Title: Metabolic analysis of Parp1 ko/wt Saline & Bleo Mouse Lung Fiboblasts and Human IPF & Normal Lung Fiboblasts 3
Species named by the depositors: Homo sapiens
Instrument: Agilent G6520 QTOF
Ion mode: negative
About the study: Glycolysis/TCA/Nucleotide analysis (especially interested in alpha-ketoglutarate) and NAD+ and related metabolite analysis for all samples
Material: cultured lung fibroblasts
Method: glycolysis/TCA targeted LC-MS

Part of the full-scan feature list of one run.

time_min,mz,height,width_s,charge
10.88,897.015,6.2e2,36,-
10.88,994.032,6.1e2,65,-
10.88,984.983,5.7e2,11,-
10.89,274.050,1.5e3,19,-
10.89,192.036,1.2e3,15,-
10.89,271.159,5.6e2,13,-
10.91,304.097,1.1e3,9,-
10.91,364.912,8.2e2,8,-
10.91,701.191,6.9e2,30,-
10.91,171.100,6.1e2,5,-
10.93,208.937,1.1e3,10,-
10.93,114.052,9.2e2,28,-
10.93,226.968,8.1e2,8,-
10.93,210.930,6.6e2,21,-
10.93,331.104,6.5e2,8,-
10.93,1046.008,5.5e2,20,-
10.94,402.964,1.0e3,5,-
10.94,323.101,8.5e2,16,-
10.94,1176.236,7.3e2,38,-
10.94,376.963,6.9e2,10,-
10.94,210.934,5.7e2,9,-
10.94,292.888,5.5e2,9,-
10.94,173.089,5.5e2,4,-
10.96,280.980,1.2e3,9,-
10.96,308.083,1.2e3,8,-
10.96,274.052,1.1e3,7,-
10.96,415.073,6.4e2,16,-
10.98,113.034,1.5e3,24,-
10.98,276.054,7.4e2,11,-
10.99,130.051,1.4e3,10,-
10.99,284.268,7.0e2,6,-
11.01,225.083,6.1e2,9,-
11.04,192.032,1.1e3,16,-
11.04,789.540,5.7e2,17,-
11.06,176.042,1.0e3,27,-
11.06,132.048,6.1e2,17,-
11.08,212.020,1.3e3,43,-
11.08,146.982,1.3e3,18,-
11.08,405.068,1.1e3,16,-
11.08,145.171,9.5e2,10,-
11.08,419.081,7.7e2,16,-
11.09,269.978,6.1e2,23,-
11.14,288.986,1.5e3,10,-
11.16,399.185,8.1e2,13,-
11.18,115.075,1.3e3,87,-
11.18,215.040,8.4e2,7,-
11.18,274.051,7.0e2,15,-
11.19,263.057,6.9e2,12,-
11.19,252.086,6.6e2,11,-
11.21,227.198,1.0e3,12,-
11.21,164.037,6.5e2,17,-
11.23,181.051,1.5e3,8,-
11.24,129.048,1.1e3,9,-
11.26,284.264,1.2e3,14,-
11.26,144.030,9.3e2,22,-
11.26,253.216,8.8e2,171,-
11.26,126.018,8.3e2,13,-
11.26,136.890,5.6e2,25,-
11.26,510.280,5.5e2,12,-
11.28,199.071,1.5e3,9,-
11.28,171.137,1.0e3,41,-
11.28,121.030,9.4e2,48,-
11.28,1008.003,9.0e2,81,-
11.28,1080.009,6.8e2,39,-
11.28,452.173,6.3e2,20,-
11.29,193.052,1.3e3,42,-
11.29,241.218,1.3e3,17,-
11.29,197.809,6.7e2,7,-
11.29,116.035,5.6e2,18,-
11.29,147.077,5.5e2,7,-
11.31,438.166,1.6e3,15,-
11.33,223.018,7.1e2,14,-
11.33,271.087,5.6e2,7,-
11.34,144.061,5.6e2,8,-
11.36,984.003,1.1e3,33,-
11.36,321.079,8.1e2,15,-
11.39,216.087,8.1e2,24,-
11.41,276.060,9.4e2,27,-
11.41,445.201,6.3e2,14,-
11.41,180.065,6.3e2,25,-
11.43,279.230,6.7e2,31,-
11.43,192.959,5.5e2,12,-
11.44,208.069,7.1e2,58,-
11.44,171.100,7.0e2,27,-
11.46,438.158,1.3e3,12,-
11.46,496.265,8.5e2,15,-
11.48,257.077,1.2e3,16,-
11.48,216.083,8.2e2,10,-
11.48,201.968,7.4e2,13,-
11.48,296.082,5.9e2,17,-
11.49,142.018,7.6e2,6,-
11.51,187.991,1.4e3,19,-
11.53,134.893,1.3e3,72,-
11.54,214.048,8.3e2,8,-
11.56,210.037,9.2e2,15,-
11.56,150.017,6.7e2,19,-
11.56,295.034,5.6e2,7,-
11.58,284.267,1.5e3,133,-
11.58,176.045,1.1e3,22,-
11.59,285.101,1.4e3,45,-
11.59,144.064,5.8e2,7,-
11.61,426.162,1.1e3,9,-
11.61,197.806,6.9e2,74,-
11.63,299.002,8.9e2,31,-
11.63,192.957,6.3e2,23,-
11.68,176.050,1.4e3,17,-
11.68,158.081,6.3e2,15,-
11.68,302.001,5.9e2,16,-
11.71,173.057,1.4e3,13,-
11.73,426.159,1.2e3,9,-
11.73,185.025,7.6e2,7,-
11.74,74.024,1.3e3,20,-
11.79,171.138,1.2e3,49,-
11.79,248.044,7.2e2,23,-
11.79,303.233,6.0e2,22,-
11.81,1042.041,1.2e3,86,-
11.81,176.048,1.1e3,11,-
11.81,129.091,8.8e2,9,-
11.83,171.100,7.8e2,17,-
11.84,193.050,1.4e3,8,-
11.86,116.070,1.1e3,33,-
11.86,155.069,5.7e2,7,-
11.88,274.049,8.8e2,19,-
11.88,223.019,5.7e2,7,-
11.91,203.065,1.2e3,17,-
11.93,241.216,1.3e3,101,-
11.93,193.048,1.2e3,16,-
11.93,195.809,7.7e2,54,-
11.94,959.977,1.1e3,51,-
11.96,285.101,1.2e3,38,-
11.96,143.105,1.1e3,26,-
11.96,130.049,6.8e2,7,-
11.98,286.912,8.0e2,18,-
11.98,210.931,5.9e2,15,-
11.98,212.018,5.8e2,6,-
11.99,208.934,1.2e3,20,-
12.03,196.072,1.2e3,13,-
12.03,176.044,1.1e3,29,-
12.03,150.886,6.8e2,6,-
12.03,263.047,5.5e2,5,-
12.04,232.923,1.3e3,97,-
12.04,134.895,1.3e3,33,-
12.04,210.927,6.6e2,11,-
12.08,983.997,1.3e3,18,-
12.08,193.052,1.1e3,24,-
12.08,206.065,6.7e2,17,-
12.09,249.981,6.3e2,9,-
12.11,150.884,7.1e2,5,-
12.13,268.801,6.4e2,28,-
12.16,984.014,8.9e2,24,-
12.16,152.881,7.3e2,15,-
12.18,208.066,7.1e2,18,-
12.18,258.986,5.8e2,10,-
12.23,249.036,1.4e3,11,-
12.23,270.795,5.5e2,21,-
12.26,241.213,1.2e3,9,-
12.28,755.985,8.5e2,25,-
12.28,150.886,6.6e2,23,-
12.29,131.044,6.9e2,9,-
12.29,1080.007,6.2e2,24,-
12.29,235.178,5.6e2,9,-
12.31,171.135,9.4e2,15,-
12.33,983.999,1.0e3,10,-
12.33,304.936,7.1e2,11,-
12.33,362.981,5.9e2,12,-
12.36,225.097,1.0e3,16,-
12.36,167.042,5.5e2,40,-
12.38,298.920,6.4e2,11,-
12.41,268.797,7.2e2,12,-
12.41,299.005,7.0e2,10,-
12.41,728.993,6.3e2,109,-
12.44,245.040,8.9e2,5,-
12.44,299.000,6.0e2,12,-
12.44,314.808,5.5e2,27,-
12.46,282.970,5.6e2,22,-
12.48,171.137,1.2e3,15,-
12.49,287.140,9.7e2,23,-
12.49,129.090,7.7e2,32,-
12.51,285.097,9.5e2,21,-
12.51,258.984,7.0e2,11,-
12.51,316.805,6.9e2,25,-
12.53,127.001,7.9e2,26,-
12.53,174.106,5.8e2,10,-
12.54,280.976,1.2e3,20,-
12.54,352.859,6.4e2,14,-
12.54,362.813,5.6e2,12,-
12.56,198.968,1.1e3,19,-
12.56,262.931,9.4e2,8,-
12.56,338.929,5.5e2,10,-
12.58,143.106,1.0e3,90,-
12.58,304.855,7.2e2,20,-
12.58,115.039,5.8e2,8,-
12.59,180.928,8.2e2,25,-
12.59,60.017,7.3e2,27,-
12.61,238.887,7.7e2,29,-
12.61,224.931,7.2e2,29,-
12.63,402.973,8.6e2,17,-
12.63,257.045,6.9e2,36,-
12.63,306.940,6.3e2,15,-
12.64,231.061,1.1e3,46,-
12.64,188.938,7.7e2,25,-
12.64,320.891,6.1e2,13,-
12.64,240.882,5.9e2,28,-
12.66,1042.037,1.3e3,33,-
12.66,204.970,8.3e2,21,-
12.66,362.812,5.7e2,15,-
12.68,314.805,6.4e2,10,-
12.68,282.892,6.4e2,44,-
12.68,269.248,5.8e2,32,-
12.68,352.941,5.5e2,14,-
12.69,410.984,1.4e3,50,-
12.69,322.967,9.3e2,45,-
12.69,282.896,7.4e2,12,-
12.69,492.991,6.9e2,18,-
12.71,780.026,1.2e3,173,1
12.71,581.954,8.7e2,15,-
12.71,306.849,6.1e2,10,-
12.71,224.022,5.9e2,12,-
12.71,978.975,5.9e2,52,-
12.73,241.217,1.2e3,21,-
12.73,755.982,1.0e3,91,-
12.73,983.998,9.4e2,24,-
12.74,256.851,1.3e3,67,-
12.74,280.895,9.9e2,28,-
12.74,286.972,8.7e2,54,-
12.74,388.937,6.5e2,17,-
12.74,298.923,6.3e2,34,-
12.76,198.971,1.2e3,38,-
12.76,285.100,1.0e3,23,-
12.76,1080.005,6.5e2,24,-
12.76,450.978,5.6e2,21,-
12.78,1031.014,1.3e3,128,-
12.78,368.978,6.9e2,9,-
12.78,1063.012,6.0e2,19,-
12.79,171.137,9.1e2,10,-
12.79,193.054,8.1e2,41,-
12.79,269.243,6.0e2,11,-
12.81,127.001,1.2e3,55,-
12.81,362.896,1.1e3,48,-
12.81,480.182,9.5e2,21,-
12.81,364.892,6.3e2,16,-
12.81,1008.001,6.3e2,34,-
12.81,306.933,6.2e2,11,-
12.81,174.107,5.6e2,15,-
12.84,280.892,9.5e2,7,-
12.84,427.013,9.5e2,54,-
12.84,402.976,8.5e2,4,-
12.84,340.988,6.8e2,51,-
12.84,337.234,6.1e2,35,-
12.86,143.021,1.3e3,84,-
12.86,256.931,6.6e2,6,-
12.86,286.910,6.3e2,7,-
12.86,171.026,6.1e2,16,-
12.88,468.944,1.0e3,50,-
12.88,282.975,8.5e2,12,-
12.91,896.009,1.0e3,7,-
12.91,316.801,8.1e2,12,-
12.91,338.933,7.9e2,20,-
12.91,306.938,7.6e2,48,-
12.91,1063.013,5.7e2,24,-
12.93,444.974,8.8e2,34,-
12.93,296.925,8.0e2,16,-
12.93,94.980,6.9e2,14,-
12.93,232.996,6.3e2,7,-
12.94,121.029,1.1e3,35,-
12.94,261.059,8.0e2,30,-
12.94,388.937,6.1e2,22,-
12.96,984.014,1.2e3,37,-
12.96,469.023,9.4e2,46,-
12.96,450.974,7.1e2,14,-
12.96,276.942,5.6e2,11,-
12.98,316.807,7.4e2,27,-
12.98,492.985,6.6e2,30,-
12.99,241.216,1.3e3,118,-
12.99,444.980,7.6e2,41,-
12.99,204.969,7.4e2,20,-
12.99,444.896,5.7e2,16,-
13.01,358.943,6.3e2,7,-
13.01,286.904,6.2e2,10,-
13.03,605.996,1.5e3,185,-
13.03,386.941,1.4e3,61,-
13.03,959.977,1.2e3,66,-
13.03,253.218,6.0e2,7,-
13.03,388.030,5.8e2,10,-
13.04,280.895,1.0e3,41,-
13.04,193.052,8.6e2,30,-
13.04,235.177,8.0e2,38,-
13.04,364.897,6.5e2,7,-
13.04,240.885,5.6e2,9,-
13.06,285.097,8.7e2,9,-
13.06,402.977,7.4e2,26,-
13.06,256.924,7.1e2,11,-
13.06,238.965,5.7e2,41,-
13.06,174.106,5.5e2,11,-
13.06,298.920,5.5e2,12,-
13.08,344.931,6.7e2,20,-
13.09,308.098,1.1e3,17,-
13.09,171.137,8.8e2,18,-
13.11,338.935,7.1e2,14,-
13.13,257.048,7.8e2,42,-
13.13,174.990,7.8e2,21,-
13.14,306.026,7.6e2,50,-
13.16,263.012,1.5e3,69,-
13.16,272.119,7.9e2,9,-
13.18,257.043,7.1e2,9,-
13.19,198.968,1.2e3,35,-
13.19,856.981,7.2e2,69,-
13.19,116.070,6.0e2,7,-
13.21,151.028,1.6e3,6,-
13.21,1042.039,1.2e3,46,-
13.21,261.060,8.4e2,39,-
13.21,978.981,7.8e2,10,-
13.21,1080.010,6.1e2,27,-
13.21,156.985,5.8e2,8,-
13.23,299.005,8.9e2,20,-
13.23,274.125,7.5e2,9,-
13.24,316.805,6.6e2,9,-
13.24,282.889,6.3e2,16,-
13.26,296.926,7.0e2,23,-
13.26,235.182,6.2e2,5,-
13.26,248.896,5.8e2,25,-
13.28,208.931,6.9e2,13,-
13.31,285.097,7.9e2,11,-
13.31,298.843,6.9e2,29,-
13.33,308.097,1.4e3,20,-
13.33,304.856,1.0e3,55,-
13.33,150.886,6.3e2,50,-
13.34,386.940,9.4e2,21,-
13.34,224.931,8.4e2,9,-
13.34,171.101,6.4e2,6,-
13.36,258.847,1.3e3,50,-
13.36,204.971,8.8e2,54,-
13.36,193.051,7.8e2,10,-
13.36,958.246,6.2e2,8,-
13.38,368.973,6.8e2,43,-
13.38,306.852,6.2e2,60,-
13.38,269.243,5.6e2,10,-
13.39,227.201,9.9e2,82,-
13.41,198.892,1.5e3,137,-
13.41,200.889,9.7e2,78,-
13.41,94.980,9.3e2,20,-
13.41,410.821,6.1e2,19,-
13.41,306.855,5.8e2,9,-
13.43,198.966,9.9e2,7,-
13.44,274.127,7.6e2,8,-
13.44,296.844,6.2e2,21,-
13.46,806.238,7.7e2,8,-
13.46,235.176,6.6e2,6,-
13.46,154.060,5.7e2,28,-
13.48,238.885,1.0e3,47,-
13.48,909.053,5.6e2,177,-
13.49,121.030,8.7e2,120,-
13.49,115.041,6.6e2,7,-
13.51,99.006,8.5e2,27,-
13.51,262.929,8.1e2,8,-
13.51,193.054,6.9e2,9,-
13.53,410.989,8.0e2,10,-
13.53,180.926,7.3e2,11,-
13.54,286.970,7.0e2,16,-
13.54,316.806,6.4e2,52,-
13.56,314.810,5.6e2,49,-
13.58,253.217,8.9e2,41,-
13.58,299.002,8.2e2,30,-
13.59,286.900,1.1e3,12,-
13.59,171.136,9.7e2,46,-
13.59,254.958,8.0e2,5,-
13.59,364.892,5.7e2,20,-
13.61,235.179,8.2e2,23,-
13.61,240.882,7.3e2,53,-
13.61,129.089,6.4e2,47,-
13.61,208.071,6.4e2,26,-
13.63,984.005,1.2e3,48,-
13.63,208.936,6.8e2,32,-
13.64,285.101,1.1e3,24,-
13.66,176.044,1.0e3,76,-
13.66,286.905,9.1e2,16,-
13.66,352.858,7.3e2,11,-
13.66,364.813,5.9e2,23,-
13.68,387.027,1.0e3,13,-
13.68,1033.991,8.1e2,11,-
13.68,362.814,5.8e2,35,-
13.69,232.925,1.5e3,13,-
13.69,180.926,9.3e2,12,-
13.71,258.848,1.1e3,45,-
13.71,274.135,6.4e2,11,-
13.71,258.986,6.2e2,16,-
13.73,198.965,8.7e2,23,-
13.74,118.050,6.1e2,54,-
13.76,263.011,7.4e2,10,-
13.76,60.017,5.7e2,22,-
13.78,256.852,9.9e2,4,-
13.78,200.889,9.3e2,53,-
13.78,193.050,8.8e2,19,-
13.78,1007.997,7.1e2,63,-
13.78,387.020,6.8e2,8,-
13.78,1080.008,6.5e2,47,-
13.79,258.846,9.3e2,7,-
13.81,1063.019,6.2e2,47,-
13.81,262.928,5.9e2,16,-
13.81,208.069,5.7e2,24,-
